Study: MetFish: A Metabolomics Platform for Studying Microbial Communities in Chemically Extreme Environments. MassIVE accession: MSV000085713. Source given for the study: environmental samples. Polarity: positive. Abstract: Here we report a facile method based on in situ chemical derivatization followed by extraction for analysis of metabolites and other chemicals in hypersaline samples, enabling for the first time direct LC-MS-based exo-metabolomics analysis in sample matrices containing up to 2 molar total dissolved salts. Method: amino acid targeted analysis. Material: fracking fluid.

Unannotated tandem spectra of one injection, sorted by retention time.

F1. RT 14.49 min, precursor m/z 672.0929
strong (>30%): 340.121
medium (5-30%): 308.131 311.118 341.123
weak (<5%): 186.092 309.135 312.124

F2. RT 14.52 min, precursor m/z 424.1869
strong (>30%): 63.000 107.026 151.052
medium (5-30%): 59.050 174.092 186.092 195.079
weak (<5%): 170.097 171.104 250.078

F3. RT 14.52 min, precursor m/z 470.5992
strong (>30%): 170.097 171.105 174.092 203.094
medium (5-30%): 160.076 186.092 237.046 392.119 406.135 407.143

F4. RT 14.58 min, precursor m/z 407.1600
strong (>30%): 63.000 171.105 392.119
medium (5-30%): 107.026 170.097 174.092 186.092 251.085 311.155 393.123

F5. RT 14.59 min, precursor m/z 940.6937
strong (>30%): 470.097 471.104
medium (5-30%): 170.097 171.104 174.092 186.092 235.066 406.135 407.141 472.105

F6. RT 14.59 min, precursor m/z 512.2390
strong (>30%): 63.000 107.026 151.052
medium (5-30%): 170.097 174.092 195.079
weak (<5%): 89.060 186.091

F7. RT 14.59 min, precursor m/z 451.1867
strong (>30%): 63.000 107.026 388.112
medium (5-30%): 151.052

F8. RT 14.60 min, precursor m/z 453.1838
strong (>30%): 389.113
medium (5-30%): 63.000 64.997 107.026 109.023 341.129 388.112 390.112 405.091 439.067

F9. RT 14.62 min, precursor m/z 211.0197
strong (>30%): 88.022 90.018
medium (5-30%): 89.026 147.117 151.112 193.086 193.123
weak (<5%): 107.086 113.060 175.112

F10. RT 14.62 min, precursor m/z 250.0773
strong (>30%): 236.062 250.077
medium (5-30%): 171.091 171.104 185.107
weak (<5%): 170.096

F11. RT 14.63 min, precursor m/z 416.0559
strong (>30%): 250.077
medium (5-30%): 136.022 251.078 335.068 336.074
weak (<5%): 168.081 303.096

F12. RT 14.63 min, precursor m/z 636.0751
strong (>30%): 303.095 335.068
medium (5-30%): 170.097 174.092 186.092 235.066 237.046 336.072 406.135 470.097
